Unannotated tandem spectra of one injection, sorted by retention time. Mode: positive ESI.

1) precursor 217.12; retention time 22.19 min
94.940 2
96.982 1
110.968 4
119.090 7
120.984 2
123.063 1
130.988 2
143.037 3
145.103 5
147.020 5
156.159 3
157.041 11
158.099 7
159.150 2
159.963 2
161.115 7
171.014 100
172.078 2
173.025 18
175.002 17
175.994 5
181.099 2
184.889 1
186.946 2
189.039 80
199.063 27
199.872 5
202.060 71

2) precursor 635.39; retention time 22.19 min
361.105 13
363.197 5
381.394 6
389.179 5
394.225 10
408.973 9
419.381 10
425.173 8
427.478 6
445.110 13
469.286 5
474.978 6
485.433 5
489.400 7
495.387 6
509.104 15
543.118 7
555.270 6
557.120 5
574.723 7
590.989 35
597.410 17
598.750 7
599.316 15
602.757 12
603.439 7
617.167 100
618.080 55

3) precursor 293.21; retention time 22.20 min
163.080 2
177.072 3
200.987 2
204.869 2
207.028 3
211.244 2
215.087 3
219.131 15
220.163 17
228.786 2
231.218 2
232.180 3
233.205 7
236.257 3
237.178 4
245.030 4
247.076 18
248.129 7
249.113 9
251.183 8
257.039 11
261.127 9
263.130 3
265.146 16
275.075 100
276.162 10
277.147 2
284.256 2

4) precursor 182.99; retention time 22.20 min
81.087 2
85.110 2
94.982 1
98.083 2
98.992 3
99.927 2
105.083 14
109.125 4
111.999 4
119.058 4
121.066 3
123.014 14
123.908 4
126.162 1
126.904 6
137.013 11
138.938 8
140.121 7
140.944 15
141.839 100
151.036 9
152.078 2
155.002 14
164.140 4
165.143 39
166.025 12
168.126 12

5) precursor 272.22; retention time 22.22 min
89.872 100
107.045 2
143.819 1
149.059 2
169.107 2
172.092 4
184.085 4
198.195 2
199.217 1
200.031 2
204.221 1
208.248 5
212.184 7
212.998 4
225.956 14
227.166 7
228.085 7
229.122 7
230.253 12
230.896 2
236.224 8
241.043 2
244.182 8
245.111 3
252.010 1
254.090 70
255.247 7
257.278 5

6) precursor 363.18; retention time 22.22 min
217.273 6
218.131 3
233.983 4
236.212 3
247.149 3
261.086 6
285.254 5
286.939 3
289.243 5
290.064 4
299.315 5
301.187 4
302.230 5
303.188 7
304.334 3
305.263 5
307.159 4
309.080 4
317.065 16
318.134 9
319.150 5
327.161 16
331.007 7
335.314 5
340.151 3
344.138 20
345.067 100
346.098 8

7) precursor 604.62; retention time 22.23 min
261.271 12
275.142 8
278.091 9
285.340 9
366.220 8
371.269 8
398.330 11
408.392 7
436.214 8
454.418 11
476.137 8
477.291 27
489.304 25
501.401 17
512.495 8
522.374 11
531.268 10
543.222 18
547.279 7
558.192 16
559.090 19
560.419 20
566.448 12
568.121 19
569.228 18
585.485 11
586.092 100
587.131 57

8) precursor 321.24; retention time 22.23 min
133.029 1
174.992 2
177.088 1
177.974 3
191.080 2
205.004 2
211.092 1
213.069 2
219.031 5
241.162 1
261.151 5
263.239 3
267.310 1
275.209 14
276.127 4
277.135 5
278.172 2
279.100 4
279.980 2
285.071 12
289.142 6
292.173 2
292.723 2
293.224 5
303.126 100
304.158 5
306.849 1
309.238 1

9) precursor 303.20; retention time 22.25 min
175.200 3
185.080 7
187.089 12
197.089 5
201.086 3
209.031 3
211.104 4
215.165 5
218.991 3
228.814 4
231.079 4
232.026 3
233.188 4
243.093 14
244.251 5
247.009 5
257.023 22
257.993 5
259.155 9
260.159 3
261.154 7
267.157 11
273.100 4
275.207 9
283.183 3
284.220 3
285.133 100
286.205 6

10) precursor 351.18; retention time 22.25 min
204.997 2
235.155 4
237.225 5
239.268 2
249.314 2
262.987 3
271.161 3
272.842 4
287.157 3
289.142 6
291.021 7
293.045 6
294.987 5
297.169 6
305.079 8
307.132 5
308.123 3
309.311 3
313.336 2
314.374 3
315.191 17
319.019 5
323.222 5
332.119 15
333.087 100
334.110 9
342.166 5
351.183 5

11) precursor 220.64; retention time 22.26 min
105.065 5
121.038 4
124.072 6
125.108 5
133.022 5
135.926 7
147.179 4
150.092 7
151.047 6
151.996 7
160.008 9
161.045 19
162.002 16
166.128 4
174.168 13
174.953 29
176.197 10
177.070 19
178.096 22
179.016 18
184.066 10
185.053 5
192.042 20
193.043 32
202.018 95
203.018 100
204.012 24
206.062 9

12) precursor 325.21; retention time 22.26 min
107.055 2
172.175 2
174.915 2
195.170 4
199.204 2
212.004 2
213.007 2
223.245 3
228.229 2
237.090 4
251.135 5
259.025 2
260.962 2
263.129 3
265.171 7
267.020 3
268.099 16
269.153 100
271.168 4
279.204 12
281.214 5
281.976 2
282.847 2
289.152 9
293.061 11
306.987 72
308.051 11
311.351 2

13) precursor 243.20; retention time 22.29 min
133.106 4
137.027 2
145.040 3
146.913 4
159.109 6
161.118 4
165.158 4
171.191 4
172.169 9
173.036 8
183.143 8
185.184 4
187.106 8
196.980 24
198.017 2
199.137 6
200.159 13
201.057 13
202.140 6
207.014 11
212.979 5
214.094 3
215.020 20
216.033 3
222.744 2
225.013 100
226.006 13
228.203 5

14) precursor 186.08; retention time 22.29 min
59.937 5
87.983 1
97.996 3
112.126 1
125.978 18
126.929 10
130.041 1
137.998 10
139.935 7
142.002 6
144.041 27
149.930 3
158.146 1
167.998 100
168.970 2
171.029 2

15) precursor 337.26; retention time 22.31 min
169.029 3
174.923 3
186.038 2
187.998 3
207.010 5
211.132 3
213.054 4
227.107 3
237.231 2
239.995 3
255.031 2
257.008 2
259.123 2
263.019 3
269.184 2
273.240 3
275.130 4
277.127 7
279.187 3
284.141 2
291.129 12
293.268 8
295.219 2
301.161 18
305.143 4
309.184 3
319.018 100
320.216 3

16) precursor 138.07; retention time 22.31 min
78.111 3
94.879 3
96.068 100
96.923 39
108.873 2
110.023 31
116.950 4
119.869 24
121.039 7
122.875 2

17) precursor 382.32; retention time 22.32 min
151.009 2
175.100 3
181.159 2
182.978 2
201.067 2
230.232 2
231.175 4
243.251 3
264.022 2
282.161 3
283.341 2
286.170 3
298.327 3
311.308 6
319.086 9
322.115 7
323.360 4
324.403 2
336.219 12
337.125 24
338.200 11
339.137 10
340.149 3
345.989 4
352.389 3
354.285 2
364.149 100
365.229 20

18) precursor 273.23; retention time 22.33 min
89.926 100
90.901 31
157.098 1
161.102 1
199.087 1
213.179 2
214.216 2
227.083 2
231.115 3
237.071 2
245.079 3
255.098 16
256.053 2

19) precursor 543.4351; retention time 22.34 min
272.202 59
355.186 5
357.117 7
361.137 10
361.984 5
378.984 5
385.457 5
395.240 4
415.100 15
425.010 5
426.165 5
438.378 5
453.730 4
457.292 6
463.440 6
464.261 12
465.361 7
480.311 4
483.251 5
485.204 5
498.162 9
499.334 10
500.312 6
507.167 24
511.214 13
525.209 100
526.171 37
534.796 4

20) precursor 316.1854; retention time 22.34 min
146.046 3
184.995 3
186.107 3
187.924 6
202.066 5
205.080 4
206.038 3
215.192 3
220.095 3
224.028 3
228.217 4
232.066 6
240.108 3
242.250 4
252.044 4
256.096 9
263.273 4
270.123 8
270.911 3
272.152 22
273.186 4
273.710 3
274.344 6
280.202 10
284.130 8
288.157 13
298.133 100
299.119 12

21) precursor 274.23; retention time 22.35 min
89.934 53
90.893 32
91.939 36
141.898 2
165.168 2
187.199 4
189.982 3
195.156 2
196.084 2
203.227 3
204.066 2
214.095 19
215.061 3
216.091 9
218.135 3
228.107 23
229.092 10
230.086 6
231.129 5
232.023 8
233.154 4
237.969 3
242.171 4
246.228 9
247.231 9
256.122 100
257.020 12
258.980 3

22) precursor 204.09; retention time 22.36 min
84.057 3
125.910 64
136.167 1
138.070 9
141.979 1
144.069 4
153.951 1
158.028 3
159.150 2
162.153 5
162.864 3
167.878 47
174.936 1
176.062 10
185.934 100
187.206 2
189.202 2

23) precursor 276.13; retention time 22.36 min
160.008 4
162.120 7
163.178 3
167.875 11
176.862 6
183.914 5
187.961 7
189.957 4
193.979 5
197.018 4
199.205 4
202.153 18
205.220 4
206.160 4
216.100 8
217.028 12
218.155 7
220.103 24
230.175 16
231.124 5
232.282 20
233.018 4
234.137 21
235.057 6
248.213 14
257.173 3
258.080 100
259.229 9

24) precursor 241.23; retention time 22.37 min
109.969 2
112.045 2
119.162 2
125.153 1
134.917 2
151.004 2
166.883 3
169.141 3
171.149 2
177.123 4
181.050 6
182.022 4
183.109 2
185.056 6
195.035 19
196.077 5
196.767 3
197.956 3
199.121 12
200.011 2
205.117 11
209.164 7
212.214 4
213.111 7
214.155 2
223.035 100
224.227 4
226.217 5

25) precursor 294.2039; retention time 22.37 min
111.966 4
162.059 3
177.189 4
178.142 5
193.205 4
201.239 4
205.203 4
220.169 7
221.192 4
222.102 4
230.180 3
230.981 3
234.061 7
235.196 3
237.958 8
248.110 10
250.059 17
252.150 7
253.134 3
258.130 7
259.134 3
262.158 7
263.227 4
266.219 22
276.140 100
277.177 29
279.119 4
286.238 4

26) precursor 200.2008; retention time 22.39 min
70.913 12
71.951 7
73.908 9
74.920 11
82.956 5
83.994 5
84.873 8
87.981 100
88.931 44
96.115 4
97.010 4
101.979 68
103.025 56
111.969 4
113.951 4
115.956 22
116.955 26
127.163 3
130.167 12
144.051 4
145.140 13
159.009 23
159.832 8
164.123 7
173.110 16
183.008 27
184.084 3
185.916 3

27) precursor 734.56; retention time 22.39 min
233.151 25
241.200 31
293.973 59
299.286 59
381.069 43
415.166 31
463.152 48
479.578 30
481.306 40
550.271 35
611.314 38
616.067 40
628.142 29
644.095 34
650.953 28
654.476 67
658.285 31
659.993 38
680.427 47
688.266 50
698.344 88
699.207 100
702.735 95
707.323 40
715.236 38
716.027 92
716.760 48
717.468 53

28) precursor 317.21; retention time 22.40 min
145.075 4
161.108 3
172.937 2
175.082 3
177.029 2
189.161 3
199.154 2
203.122 3
213.186 3
217.017 3
219.191 2
229.081 2
235.052 2
243.240 4
253.141 5
255.150 2
257.166 15
258.060 4
261.039 5
271.105 25
272.175 7
273.186 12
275.104 6
281.187 6
288.983 4
299.097 100
300.100 4
302.066 3

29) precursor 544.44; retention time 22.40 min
272.041 17
326.181 9
335.255 9
361.080 8
379.041 12
383.065 10
403.042 13
408.341 14
417.092 23
419.240 14
427.452 22
433.249 10
439.394 10
466.361 10
469.350 9
481.077 32
483.232 17
484.941 15
497.928 14
500.062 27
500.786 11
507.177 21
508.246 30
513.226 14
517.409 11
525.661 53
526.202 72
527.146 100

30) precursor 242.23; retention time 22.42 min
88.070 3
104.032 3
135.991 5
137.088 4
147.041 3
155.098 4
160.951 8
161.986 2
165.084 7
171.202 6
181.051 9
182.189 4
185.199 3
186.020 8
196.066 26
197.051 8
198.038 12
199.197 2
200.095 22
200.990 12
205.921 5
210.063 6
212.972 4
214.101 19
215.046 10
224.027 100
225.117 19
233.058 7

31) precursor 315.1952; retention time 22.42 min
177.114 3
179.094 2
185.159 3
187.074 9
201.155 8
217.164 3
218.945 3
225.185 5
229.060 5
231.282 3
237.189 2
241.162 18
251.061 3
253.091 4
255.159 19
259.051 3
267.084 3
269.222 16
270.220 3
271.198 3
272.255 5
273.115 7
274.179 5
279.256 7
287.181 11
296.260 2
297.109 100
298.254 12

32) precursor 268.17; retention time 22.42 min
95.049 2
118.839 4
166.993 96
173.105 2
182.085 6
184.083 2
186.003 2
193.184 4
193.961 5
211.138 11
212.068 14
222.141 22
223.108 6
224.054 4
225.141 2
226.132 8
227.135 3
228.054 2
232.128 8
233.208 2
236.118 3
238.085 6
240.124 5
241.168 3
250.083 100
250.964 21
252.092 3
253.044 4

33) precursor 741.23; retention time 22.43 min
363.166 6
379.249 4
393.097 8
403.297 10
437.473 5
455.319 5
507.206 4
523.160 4
555.322 7
577.254 8
578.851 7
595.258 8
613.206 15
643.363 5
644.529 5
647.178 4
661.235 4
668.543 8
672.984 14
677.034 5
680.809 6
694.631 10
697.257 27
705.291 17
722.947 100
723.674 24
725.362 4
732.289 3

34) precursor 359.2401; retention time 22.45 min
163.215 3
165.155 5
173.136 4
186.054 3
191.153 4
201.102 3
219.226 3
221.043 4
225.193 4
251.154 4
278.213 4
284.932 3
295.174 10
297.267 5
299.109 5
299.997 4
303.157 3
313.171 23
315.040 11
316.214 4
323.123 13
327.352 5
329.145 4
331.196 5
332.250 3
340.215 9
341.126 100
342.079 24

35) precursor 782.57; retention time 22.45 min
247.246 10
294.225 12
346.193 11
404.703 13
434.262 13
437.092 12
440.955 11
501.264 15
529.003 26
544.902 17
577.112 16
636.231 14
654.651 11
655.583 18
666.328 11
695.029 17
702.219 11
709.081 62
718.344 12
720.154 13
724.267 13
734.394 21
739.393 14
746.611 35
751.979 20
763.997 100
764.572 17
765.279 30

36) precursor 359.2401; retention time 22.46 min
148.156 6
224.161 5
242.204 7
245.161 5
252.119 6
255.213 4
265.087 5
287.219 5
288.113 9
291.106 4
296.324 10
297.285 5
298.364 9
300.171 6
302.085 17
312.361 6
314.162 21
315.054 15
316.048 14
317.361 5
318.294 6
324.092 12
325.016 10
328.250 5
341.278 7
342.095 100
343.111 34
351.748 6

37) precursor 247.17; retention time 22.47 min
104.955 4
119.140 4
120.989 5
124.050 9
125.986 2
148.988 7
159.163 2
161.126 3
163.081 2
168.887 2
175.136 2
177.018 21
187.081 8
188.168 4
189.140 7
191.073 3
201.162 17
202.226 8
202.981 4
205.155 12
206.123 4
211.003 3
215.159 2
216.065 2
219.036 14
228.999 100
230.033 6
232.135 5

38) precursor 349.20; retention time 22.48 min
186.934 2
191.154 2
201.070 2
203.151 3
233.057 2
234.998 2
251.179 2
253.053 2
267.228 4
275.150 2
277.107 5
285.175 4
287.202 3
289.268 5
291.028 4
293.203 3
295.153 4
303.092 21
304.228 7
305.170 7
306.966 3
313.117 12
317.104 8
318.313 2
321.175 4
330.355 3
331.124 100
332.002 6

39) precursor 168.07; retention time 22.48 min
80.975 2
84.012 3
95.931 9
96.962 1
107.925 7
109.008 18
110.042 7
111.867 1
122.015 5
123.942 19
125.102 11
125.960 100
126.946 15
136.123 3
138.011 28
149.977 57
151.062 10
153.102 2

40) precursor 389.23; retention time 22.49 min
215.067 3
249.262 6
261.273 4
263.241 3
285.041 3
291.146 3
301.023 3
303.303 3
304.959 12
307.073 5
308.916 3
310.796 3
313.184 3
314.341 3
315.228 9
325.213 3
327.245 5
329.062 8
331.201 6
333.154 4
335.125 3
343.182 21
345.190 8
346.176 3
353.090 17
356.870 7
371.165 100
372.158 18

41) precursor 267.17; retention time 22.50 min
113.118 2
135.045 2
154.904 33
167.114 2
181.048 2
183.152 2
186.022 2
189.240 4
193.051 5
195.838 3
197.042 3
202.982 2
206.928 8
208.029 5
210.959 100
221.123 7
222.106 7
223.138 11
224.119 2
225.064 15
231.036 8
235.009 7
239.102 9
240.166 4
244.053 2
248.966 75
250.170 13
251.778 2

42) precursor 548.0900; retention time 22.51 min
225.017 7
277.073 13
375.255 18
401.410 11
402.238 10
420.238 18
421.135 7
427.252 10
444.285 10
449.536 9
468.828 9
483.120 15
484.288 8
487.231 13
488.267 20
501.290 15
502.205 13
503.266 45
511.190 10
511.763 13
512.364 11
513.078 10
519.263 7
520.015 7
529.200 78
530.019 100
531.123 28
538.077 7

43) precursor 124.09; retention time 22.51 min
81.922 2
82.927 100
106.098 5
106.942 16

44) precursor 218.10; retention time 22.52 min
79.941 2
96.051 2
97.917 4
122.052 3
125.996 42
135.062 7
137.990 9
148.131 3
155.906 4
158.121 14
159.042 8
160.158 2
161.014 14
162.027 9
167.909 64
172.026 10
173.171 3
174.047 3
175.047 3
176.139 19
176.911 28
181.874 4
185.868 57
188.199 6
189.121 5
190.076 20
199.056 8
199.973 100

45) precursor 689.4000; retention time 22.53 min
258.236 9
378.363 5
381.114 5
397.488 5
404.223 5
437.288 5
479.081 7
493.223 5
528.267 14
556.924 4
558.346 9
561.444 25
563.425 20
571.307 7
601.022 6
606.967 6
625.643 12
630.155 6
634.908 8
635.565 8
643.327 24
644.029 16
644.914 12
646.330 13
652.769 15
661.117 6
665.252 5
671.096 100

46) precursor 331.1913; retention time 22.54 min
135.020 3
166.106 3
214.957 3
221.115 4
223.187 4
225.124 3
239.130 5
243.021 5
249.179 4
253.115 6
257.072 3
267.139 5
269.219 5
271.207 13
272.116 5
273.083 4
275.129 18
285.164 24
286.195 5
287.250 18
289.260 3
295.251 8
299.119 9
300.920 4
303.202 12
313.133 100
314.133 14
331.195 39

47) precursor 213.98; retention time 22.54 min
70.970 14
71.991 12
85.037 12
87.924 12
111.972 10
113.854 19
127.903 10
130.095 39
138.114 10
142.910 10
154.034 29
156.955 11
158.098 30
168.078 43
168.973 16
171.043 7
172.056 38
172.791 100
179.168 9
181.203 11
182.172 10
185.183 16
185.975 7
195.123 24
196.065 84
197.193 19
198.187 14
199.056 7

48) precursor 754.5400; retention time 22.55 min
352.161 9
483.225 5
492.348 6
537.315 6
543.196 6
546.382 9
552.745 10
571.298 14
609.152 12
611.673 6
623.163 6
636.400 5
637.934 6
672.082 12
673.176 8
692.367 17
694.434 8
695.383 100
696.496 11
706.548 11
708.449 9
716.345 7
718.020 16
722.634 7
733.221 12
736.081 17
736.673 8
737.204 8

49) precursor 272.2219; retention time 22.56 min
89.885 100
119.149 1
171.095 3
200.136 1
212.168 2
214.193 2
216.245 2
225.997 4
228.173 2
229.004 1
230.208 2
230.895 2
236.099 2
240.021 1
244.110 3
254.141 16
254.885 2

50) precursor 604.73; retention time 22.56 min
288.044 11
313.271 5
349.164 11
425.822 5
458.725 7
461.037 13
477.364 6
478.309 5
488.320 5
496.948 5
510.881 10
516.233 8
521.414 6
523.299 8
533.578 4
541.258 7
543.047 6
550.155 4
557.906 7
559.262 25
560.286 8
561.069 9
566.935 7
568.282 21
569.020 20
576.829 9
586.108 100
587.066 54

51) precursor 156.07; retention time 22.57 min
60.060 1
69.902 1
73.047 3
86.101 3
95.954 6
96.979 3
109.981 25
110.938 3
113.081 3
113.887 78
114.969 2
123.945 8
126.013 3
127.904 17
137.964 100
138.949 9
156.066 11

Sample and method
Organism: Spheciospongia vesparium
Instrument: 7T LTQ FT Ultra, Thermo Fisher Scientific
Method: reverse phase LC, positive ESI, FT-ICR
Treatment: inhalant reef water
Material: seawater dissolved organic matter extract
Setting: near-shore hard bottom reef
Data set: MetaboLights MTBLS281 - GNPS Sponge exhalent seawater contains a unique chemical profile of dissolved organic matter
